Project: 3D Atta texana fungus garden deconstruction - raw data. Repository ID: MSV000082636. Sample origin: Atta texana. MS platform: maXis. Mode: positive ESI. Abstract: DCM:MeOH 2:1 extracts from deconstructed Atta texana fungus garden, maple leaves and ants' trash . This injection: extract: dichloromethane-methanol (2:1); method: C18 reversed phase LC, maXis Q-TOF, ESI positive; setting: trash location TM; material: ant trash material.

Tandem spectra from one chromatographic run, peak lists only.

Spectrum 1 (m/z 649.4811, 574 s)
109.1023 11
175.1116 9
175.1516 9
191.1777 11
199.1494 10
204.1118 11
213.1607 13
217.1590 8
335.2798 9
405.3537 20
423.3661 20
439.2005 42
468.3582 21
469.3695 14
495.2654 74
551.3267 32
607.3844 18
649.4820 100

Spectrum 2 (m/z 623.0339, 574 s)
264.2749 11
289.9437 7
291.9363 7
331.9519 10
351.9572 13
373.9623 7
393.9748 15
394.9704 7
413.9814 13
415.9722 13
455.9867 17
475.9947 16
477.9904 33
540.0060 100
541.0150 8
558.0161 27
559.0148 6
623.0303 80

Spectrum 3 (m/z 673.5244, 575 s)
165.0903 12
177.0884 100
178.0922 7
181.1212 5
193.1204 39
194.1199 2
207.1364 2
209.1529 2
235.1689 2
265.1776 25
337.2342 36
338.2364 8
353.2649 3
425.3289 5
497.3813 4
498.3874 3

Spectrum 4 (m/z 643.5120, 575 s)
177.0883 100
178.0894 8
179.0998 3
193.1191 46
194.1214 5
209.1506 4
249.1507 3
265.1764 3
337.2354 36
338.2370 7
353.2656 3
355.2443 3
497.3840 10
498.3832 3

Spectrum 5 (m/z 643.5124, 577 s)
177.0885 100
178.0904 8
179.1028 3
193.1201 41
194.1218 6
209.1535 5
265.1765 3
337.2333 27
338.2416 5
353.2615 5
497.3835 10
498.3817 3

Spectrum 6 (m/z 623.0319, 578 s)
264.2643 8
269.9309 7
331.9493 16
349.9590 7
351.9535 10
371.9632 9
393.9698 24
413.9706 14
415.9706 8
455.9893 21
475.9936 25
477.9886 33
478.9879 12
540.0057 93
541.0035 11
558.0208 25
621.4215 9
623.0309 100

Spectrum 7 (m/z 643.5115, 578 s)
145.1081 8
177.0871 100
178.0887 12
190.0799 5
191.1031 8
193.1199 37
194.1158 7
204.1426 7
209.1510 12
220.0976 7
265.1744 6
270.1838 7
337.2350 33
338.2401 15
354.2662 7
497.3758 7
640.4728 6
641.5359 17

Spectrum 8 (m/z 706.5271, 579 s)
179.1060 9
184.0776 14
242.1143 13
260.1312 14
306.1324 12
336.2154 12
362.1915 15
437.2977 8
437.3398 14
438.3409 13
464.2630 8
483.2695 11
492.3344 14
548.4001 11
563.4987 23
594.3929 24
595.3972 9
706.5239 100

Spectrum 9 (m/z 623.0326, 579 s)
125.9936 9
264.2703 8
351.9668 10
354.9482 8
370.9654 8
393.9706 41
395.9716 15
411.9816 9
413.9788 20
415.9701 21
455.9899 18
457.9813 13
475.9914 22
477.9887 43
540.0088 100
541.0077 11
558.0183 39
623.0331 88

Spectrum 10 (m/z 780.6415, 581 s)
184.0731 6
223.1405 5
251.1380 9
279.1363 19
297.1422 9
391.2576 100
392.2604 28
393.2555 7
409.2674 17
493.3947 5
521.3967 41
522.3976 15
539.3992 14
577.4533 4
623.4614 5
651.5181 7
735.5842 28
736.5887 4

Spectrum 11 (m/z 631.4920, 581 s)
362.1872 5
418.2493 29
419.2465 8
474.3135 100
475.3164 19
476.3244 3
530.3755 66
531.3766 24
532.3810 6
586.4388 31
587.4425 11

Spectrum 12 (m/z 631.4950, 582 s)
362.1886 6
418.2506 23
419.2534 7
459.3191 2
474.3123 100
475.3139 30
476.3181 5
530.3759 63
531.3803 27
586.4372 34
587.4374 14
588.4369 3

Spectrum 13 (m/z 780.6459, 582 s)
233.1259 5
251.1372 10
279.1318 21
297.1424 10
363.2644 10
391.2582 100
392.2609 28
409.2709 32
410.2760 5
493.3993 9
521.3956 40
522.3971 15
539.4059 5
623.4561 5
651.5309 10
735.5887 21
736.5919 13
777.5515 9

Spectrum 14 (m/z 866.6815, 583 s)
435.2850 2
533.2544 49
592.2679 48
593.2757 100
594.2784 4
607.4274 2
761.6035 5

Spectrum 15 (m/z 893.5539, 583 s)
334.1679 2
344.1508 2
362.1593 7
380.1708 6
436.2283 3
539.2417 100
540.2444 38
541.2471 7
583.2285 2
614.2515 3
615.2585 19
616.2587 10
893.5543 16

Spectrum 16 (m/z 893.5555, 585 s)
362.1573 6
380.1701 7
436.2294 3
539.2409 100
540.2440 31
541.2464 6
583.2316 2
614.2509 3
615.2584 13
616.2590 5
893.5563 13

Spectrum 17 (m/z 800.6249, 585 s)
184.0748 9
221.0823 32
223.0966 16
249.0722 17
265.0715 15
267.0828 72
277.1481 9
283.0818 9
285.0948 100
286.0982 15
307.0826 13
335.1497 8
339.1391 10
341.1637 18
381.1628 9
410.2586 9
453.2854 12
480.3102 11

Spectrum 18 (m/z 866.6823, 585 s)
533.2537 47
592.2675 44
593.2748 100
594.2778 3
761.6033 3

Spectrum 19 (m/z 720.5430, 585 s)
135.1138 13
149.0968 14
195.0001 9
216.1419 8
278.1411 15
342.1574 10
347.2788 8
390.2764 9
391.2707 9
392.2722 10
436.2656 19
452.2974 22
496.2913 17
567.3066 14
608.4092 62
609.4135 8
623.3808 22
720.5383 100

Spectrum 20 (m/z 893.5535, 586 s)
362.1594 8
380.1683 6
436.2275 2
539.2407 100
540.2430 37
541.2457 6
583.2366 2
615.2566 17
616.2609 6
893.5527 11

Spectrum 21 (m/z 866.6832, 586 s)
533.2537 49
592.2676 45
593.2750 100
594.2816 2
761.6047 2

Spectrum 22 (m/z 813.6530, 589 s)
210.0766 17
238.0713 16
266.1349 14
294.1311 14
350.1967 87
368.2108 48
396.2770 28
424.2661 86
425.2697 22
442.2793 35
452.3411 16
480.3314 55
481.3278 13
508.3969 15
526.4030 29
554.4025 100
555.4099 17
610.4680 27

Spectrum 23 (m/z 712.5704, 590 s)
121.0669 4
149.0622 18
177.0589 16
191.1777 4
193.0471 6
195.0663 6
211.0651 3
221.0453 21
239.0544 100
240.0602 8
241.0666 5
252.1892 3
295.1142 7
313.1326 8
351.1867 7
433.3097 5
434.3181 3
453.3349 6

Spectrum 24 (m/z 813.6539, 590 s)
210.0736 14
238.0709 22
294.1363 26
295.1328 12
312.1440 24
322.2052 14
340.2133 12
350.1963 53
368.2067 26
396.2719 22
424.2683 100
425.2679 18
442.2793 29
480.3321 54
481.3316 13
554.4054 67
555.4045 32
610.4673 12

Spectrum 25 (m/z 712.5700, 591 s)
131.0830 4
149.0588 21
150.0633 5
167.0632 4
177.0526 6
193.0449 5
195.0691 9
211.0583 4
215.1456 4
221.0452 30
222.0491 7
239.0546 100
240.0586 16
241.0714 9
257.0675 7
295.1194 20
313.1307 7
433.3045 4

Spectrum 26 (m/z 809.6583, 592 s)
169.0513 15
246.1439 19
247.1506 17
290.1405 54
292.1517 13
294.1338 15
312.1430 14
316.1242 18
318.1349 26
336.1418 100
350.1995 30
392.2042 21
424.2662 46
442.2746 22
480.3293 35
554.4008 22
610.4661 14
809.6632 12

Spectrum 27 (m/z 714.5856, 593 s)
169.0521 15
177.0571 8
191.1846 6
195.0036 6
195.0638 16
197.0780 13
221.0418 25
223.0603 21
239.0560 40
240.0624 5
241.0691 100
242.0705 6
257.0649 6
297.1346 15
313.1247 13
315.1408 8
433.3062 25
434.3137 9

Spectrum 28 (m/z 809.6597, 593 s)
169.0493 11
234.1425 11
244.1327 33
245.1375 8
246.1514 15
247.1525 11
274.1343 8
275.1435 8
290.1380 57
291.1458 10
308.1515 12
316.1148 17
318.1308 15
334.1310 17
336.1424 100
337.1499 10
392.2039 16
424.2614 10

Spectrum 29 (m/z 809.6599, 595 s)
169.0532 27
244.1326 53
245.1305 12
246.1494 53
274.1395 16
290.1370 36
291.1374 14
292.1519 19
316.1219 26
318.1280 27
334.1219 21
336.1439 100
337.1458 47
350.1977 12
392.2014 15
480.3387 14
498.3534 12
809.6586 16

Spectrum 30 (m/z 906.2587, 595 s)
167.0557 36
225.0432 39
239.0949 86
240.0956 19
285.0088 18
299.0620 73
300.0624 16
355.0695 100
356.0704 33
357.0673 19
359.0287 83
360.0292 26
415.0375 18
429.0891 68
430.0895 27
431.0865 16
591.2592 25
592.2618 14

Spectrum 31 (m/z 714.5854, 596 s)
169.0509 22
177.1587 12
191.1765 15
195.0635 16
197.0804 30
219.1763 11
221.0422 92
222.0474 18
223.0594 41
227.1774 12
239.0544 59
241.0686 100
242.0756 30
297.1382 18
315.1381 15
405.3514 27
433.3065 62
434.3150 16

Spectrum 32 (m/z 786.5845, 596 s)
115.1079 3
173.1512 5
184.0717 4
255.1727 3
280.1390 3
391.2633 4
392.2608 3
419.3013 3
468.3357 4
521.3593 5
533.2542 6
548.3903 4
562.3337 6
628.4505 5
674.4625 13
675.4648 5
784.5681 33
786.5840 100

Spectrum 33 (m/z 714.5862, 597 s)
169.0487 22
189.1617 21
191.1816 23
195.0634 43
197.0795 21
217.1616 15
221.0420 48
222.0460 16
223.0536 24
239.0532 82
241.0699 100
245.1915 16
295.1204 22
405.3551 68
406.3529 34
423.3600 37
433.3069 84
434.3142 35

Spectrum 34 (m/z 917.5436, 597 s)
474.2100 23
506.2326 24
533.2196 32
534.2254 70
535.2247 25
561.2470 14
562.2602 31
589.2482 39
590.2455 12
607.2557 23
620.2617 73
621.2567 16
649.2637 13
899.5546 18
900.5367 27
901.5513 23
914.2208 14
917.5428 100

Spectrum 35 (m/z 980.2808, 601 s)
167.0564 44
225.0440 34
239.0949 81
240.0974 18
281.0520 16
299.0627 100
300.0601 13
301.0560 17
355.0691 77
356.0735 19
357.0685 11
359.0291 53
361.0280 11
369.1204 13
373.0818 12
415.0393 22
429.0923 42
503.1052 19

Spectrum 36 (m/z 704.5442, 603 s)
190.1224 42
245.1174 22
276.1612 22
281.1385 10
286.1451 100
287.1465 13
304.1529 87
305.1527 12
322.1642 97
323.1706 15
350.1609 50
351.1599 10
434.2903 59
435.2965 10
462.2811 45
463.2818 15
546.4143 13
704.5447 42

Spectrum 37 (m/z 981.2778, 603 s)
167.0538 37
225.0471 18
239.0942 90
240.0959 23
281.0495 19
295.1038 18
299.0619 100
300.0618 25
301.0620 21
355.0696 96
356.0696 40
357.0699 19
359.0273 44
415.0359 21
429.0902 46
430.0850 23
503.1093 28
504.1114 19

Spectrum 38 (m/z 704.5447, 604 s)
188.1081 8
190.1210 34
245.1186 26
276.1597 13
281.1365 11
286.1422 89
287.1446 11
304.1547 52
305.1587 10
322.1647 100
323.1628 12
350.1582 54
351.1647 12
434.2882 64
435.2916 22
462.2842 36
463.2828 20
704.5386 30

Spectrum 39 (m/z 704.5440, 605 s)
190.1221 40
245.1165 32
263.1256 12
276.1584 26
286.1430 77
287.1460 9
304.1546 68
305.1593 18
322.1653 100
323.1689 15
350.1592 48
351.1655 13
434.2918 56
435.2946 12
462.2870 54
463.2903 10
546.4077 10
704.5405 23

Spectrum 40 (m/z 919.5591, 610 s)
534.2291 18
591.2633 20
593.2703 38
607.2553 26
608.2547 19
621.2322 100
622.2397 44
623.2299 19
635.2865 24
639.2377 19
679.3112 23
691.3127 87
692.3193 44
901.5443 30
903.5598 43
904.5628 31
917.5378 23
919.5576 76

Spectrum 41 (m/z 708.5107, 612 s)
189.1625 3
219.1690 3
383.1548 4
423.3615 16
439.2036 29
440.2035 9
495.2643 100
496.2698 32
551.3296 86
552.3316 37
553.3344 5
607.3923 73
608.3922 27
609.3973 12
663.4554 52
664.4528 27
665.4662 8
706.5977 4

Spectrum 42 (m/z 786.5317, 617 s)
123.0930 12
124.0866 100
125.0849 10
184.0704 7
274.1905 3
439.2201 4
495.2618 10
496.2636 4
551.3261 15
552.3248 6
553.3342 3
607.3912 12
608.3944 9
608.4432 4
663.4625 4
664.4725 4
665.4745 3
718.5707 3

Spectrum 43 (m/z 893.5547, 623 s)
239.0950 2
538.2408 2
539.2414 100
540.2467 36
541.2414 6
570.2687 2
571.2620 2
583.2319 6
614.2474 3
615.2593 25
616.2643 14
890.5591 2
893.5587 25

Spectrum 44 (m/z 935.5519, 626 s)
237.0809 22
465.2301 15
466.2219 14
476.2519 16
503.2442 65
504.2473 24
534.2596 64
535.2621 37
551.2363 33
552.2275 20
578.2458 13
579.2618 65
580.2662 23
607.2554 15
638.2719 57
639.2763 22
918.5519 14
935.5469 100

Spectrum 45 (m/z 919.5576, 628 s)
477.2639 32
506.2652 20
535.2687 21
536.2388 19
563.2628 54
564.2743 21
578.2884 62
579.2893 43
580.2555 18
589.2421 18
604.2673 28
622.2792 33
639.2756 24
651.2781 21
901.5444 49
902.5532 36
917.5392 19
919.5596 100

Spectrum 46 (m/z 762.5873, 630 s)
280.1555 10
299.0599 9
308.1473 8
336.2145 10
380.1947 13
382.2224 13
392.2775 20
408.1971 8
448.3410 13
492.3311 8
494.3415 11
503.4113 8
504.4068 10
605.4509 10
607.4695 8
650.4598 31
651.4739 11
762.5892 100

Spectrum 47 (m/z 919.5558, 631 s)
477.2622 29
491.2433 23
506.2662 35
518.2242 19
535.2363 21
535.2632 25
536.2458 21
563.2655 53
564.2671 20
578.2869 88
579.2893 33
591.2582 27
604.2652 32
622.2757 57
623.2828 20
901.5434 34
902.5484 29
919.5568 100

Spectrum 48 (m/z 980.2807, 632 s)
167.0538 28
221.0822 10
225.0442 23
239.0948 77
240.0958 12
281.0514 18
299.0608 100
300.0662 19
301.0576 12
355.0671 55
356.0718 30
357.0675 13
359.0270 51
415.0395 11
429.0897 51
430.0843 15
431.0885 15
503.1121 17

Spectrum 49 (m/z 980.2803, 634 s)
167.0554 38
221.0827 14
225.0425 37
239.0941 88
240.0957 31
295.1042 14
299.0614 100
300.0617 32
301.0574 17
355.0698 78
356.0696 24
357.0694 25
359.0285 88
360.0279 20
415.0359 32
429.0885 57
430.0875 22
503.1044 31

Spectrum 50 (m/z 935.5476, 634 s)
237.0759 17
422.2511 3
475.2448 4
477.2605 5
503.1393 3
503.2446 100
504.2441 47
505.2436 8
579.2819 4
606.2815 4
607.2521 21
608.2603 10
675.2756 4
693.2910 51
694.2894 23
695.2967 11
933.5660 6
935.5549 24

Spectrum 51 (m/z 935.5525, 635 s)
237.0772 20
238.0787 5
503.2414 100
504.2469 42
505.2553 14
519.2260 4
520.2455 6
561.2109 4
565.2479 5
607.2543 14
607.3090 5
608.2501 6
693.2900 59
694.2883 29
695.3085 7
830.5652 5
903.5226 7
935.5500 44

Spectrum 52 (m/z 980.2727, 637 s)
167.0549 31
221.0826 21
225.0403 24
239.0945 100
240.0959 24
281.0481 15
295.0969 17
299.0617 76
300.0673 26
301.0539 18
355.0709 47
356.0768 17
359.0282 52
360.0285 21
415.0345 32
429.0902 57
430.0862 17
432.0828 15

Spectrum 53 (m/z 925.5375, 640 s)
527.2055 22
539.2458 17
541.2161 27
542.2270 60
543.2361 18
551.2443 21
552.2565 14
592.2639 15
593.2717 22
597.2414 18
598.2621 13
627.2568 39
628.2643 57
657.2639 15
679.2953 19
907.5402 30
908.5482 15
925.5443 100

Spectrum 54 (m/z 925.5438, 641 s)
527.2061 39
528.2197 13
537.2277 11
538.2357 12
539.2352 28
541.2184 21
542.2280 100
543.2296 31
551.2437 30
555.2327 18
593.2675 14
597.2417 29
627.2568 60
628.2606 71
629.2675 32
907.5298 47
908.5353 29
925.5446 89

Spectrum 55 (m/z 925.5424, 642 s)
527.1995 32
528.2117 14
538.2268 14
539.2383 14
540.2430 16
541.2224 14
542.2248 100
543.2283 38
551.2377 30
552.2454 14
597.2476 29
627.2556 56
628.2667 74
629.2701 28
657.2739 14
907.5275 31
908.5436 30
925.5482 97

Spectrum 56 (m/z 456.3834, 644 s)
163.0768 2
190.0862 28
191.0901 10
192.1020 4
245.1580 2
456.3813 100

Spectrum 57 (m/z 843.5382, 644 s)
132.9923 4
174.1350 4
249.0785 3
259.1987 3
419.1355 3
503.1988 4
503.2446 55
504.2420 16
505.2422 4
520.2554 3
521.2503 19
522.2565 4
551.4002 3
565.2459 100
566.2455 23
567.2485 7
785.5267 3
843.5442 7

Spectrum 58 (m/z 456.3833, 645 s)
148.0734 4
149.0767 4
190.0861 28
191.0833 9
193.1314 3
217.1600 3
227.1992 3
318.1564 4
375.2171 3
456.3831 100

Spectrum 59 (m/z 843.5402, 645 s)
130.9929 2
290.1646 2
319.1175 2
328.2968 2
503.1955 3
503.2432 54
504.2461 18
505.2510 4
521.2581 12
522.2571 4
564.2317 3
565.2432 100
566.2490 25
567.2542 6
843.5492 9

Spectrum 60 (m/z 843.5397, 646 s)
149.0557 2
157.1135 3
303.1968 3
319.1836 2
356.1406 2
503.2411 67
504.2550 13
505.2475 4
521.2577 15
522.2577 9
564.2359 5
565.2429 100
566.2465 40
567.2520 9
617.5471 8
843.5461 6

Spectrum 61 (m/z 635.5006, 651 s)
115.9644 18
134.1019 5
175.1492 13
191.1741 7
195.0704 7
259.2057 7
276.2603 5
301.0650 6
617.4920 100
618.4885 50
618.6097 6
619.4938 6
635.4978 31

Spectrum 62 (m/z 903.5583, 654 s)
519.2394 13
520.2445 24
531.2347 24
559.2398 16
575.2645 36
591.2609 99
592.2635 46
593.2745 15
606.2795 41
607.2740 33
661.3010 33
662.3070 22
823.5112 17
883.5303 30
884.5424 35
885.5464 21
901.5451 100
903.5561 66

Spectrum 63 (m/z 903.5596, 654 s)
492.2491 12
519.2371 22
520.2460 39
531.2405 19
559.2346 12
575.2674 21
591.2590 100
592.2654 50
593.2762 15
606.2819 75
607.2885 30
608.2841 11
635.2858 18
883.5383 27
884.5544 22
886.5619 13
901.5433 82
903.5539 70

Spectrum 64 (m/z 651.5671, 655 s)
107.0833 10
133.1000 13
135.1151 13
149.1345 14
161.1326 11
189.1644 18
191.1804 19
201.1228 9
211.2081 10
217.1619 12
233.1844 10
234.1988 9
261.2147 10
287.2441 29
405.3582 12
423.3669 24
424.3714 12
651.5699 100

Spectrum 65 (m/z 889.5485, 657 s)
533.2197 31
534.2255 6
550.2150 4
551.2285 13
561.2157 6
592.2795 5
593.2403 100
594.2457 25
595.2477 7
609.2607 4
610.2401 7
611.2511 58
612.2471 11
613.2599 7
871.5337 6
886.5457 6
887.5743 19
889.5521 10

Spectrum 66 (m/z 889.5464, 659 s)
115.1100 5
377.2775 6
533.2173 22
534.2175 16
550.2224 13
551.2253 12
561.2109 9
562.2172 8
593.2396 100
594.2426 43
595.2358 6
608.2725 8
609.2578 6
610.2359 12
611.2460 40
612.2466 21
886.5569 12
887.5618 31

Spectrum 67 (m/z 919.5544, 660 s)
503.2339 11
536.2403 10
552.2351 13
553.2388 6
579.2153 10
608.2560 7
621.2513 6
622.2302 8
623.2546 11
624.2413 7
625.2706 13
639.2395 26
642.2711 7
832.5569 15
901.5410 26
902.5537 11
903.5430 7
919.5640 100

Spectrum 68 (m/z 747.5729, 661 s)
119.0839 4
135.1202 4
167.9832 3
207.1371 3
323.2150 5
356.2809 3
435.3599 3
451.2218 4
477.3105 3
521.2968 3
635.4432 21
636.4485 7
745.5518 21
747.5768 100

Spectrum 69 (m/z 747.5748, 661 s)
127.1474 4
135.1186 3
153.0513 3
169.1208 4
194.9994 5
203.1748 3
229.1116 3
398.8302 3
417.3709 3
463.3319 3
465.3441 3
485.3694 3
633.4190 4
635.4428 20
636.4549 5
678.4668 4
745.5629 15
747.5692 100

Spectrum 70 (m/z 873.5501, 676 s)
503.2430 14
504.2473 5
535.2347 55
536.2385 26
537.2397 5
564.2151 3
592.2587 3
593.2726 3
594.2422 23
595.2536 100
596.2576 38
597.2631 6
598.2624 2
871.5630 3
873.5526 38

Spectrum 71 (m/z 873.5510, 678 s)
503.2384 6
535.2343 63
536.2401 14
537.2391 4
593.2765 3
594.2475 19
595.2527 100
596.2585 46
597.2665 6
871.5833 2
873.5523 55

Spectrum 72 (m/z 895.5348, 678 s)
121.1072 3
257.1934 3
419.9946 3
540.2426 3
541.2205 100
542.2228 36
543.2242 5
596.3518 3
616.2363 5
617.2413 10
618.2379 8
619.2360 3
629.2571 3
891.5656 5
893.6161 3
895.5312 14

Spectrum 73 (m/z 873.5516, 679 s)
461.2054 2
503.2436 6
533.9490 2
534.2620 2
535.2322 66
536.2341 21
537.2386 3
567.2557 2
592.2642 2
593.2732 5
594.2485 24
595.2512 100
596.2578 37
597.2670 7
845.5500 3
873.5546 40

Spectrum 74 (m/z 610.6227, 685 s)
123.1172 5
233.1683 3
281.2931 34
282.2807 91
283.2795 28
284.2862 3
299.3083 48
300.3073 12
309.3286 17
310.3113 100
311.3132 28
312.3188 4
327.3350 38
328.3429 16
329.3362 3
373.1827 3
565.5704 21
566.5637 5
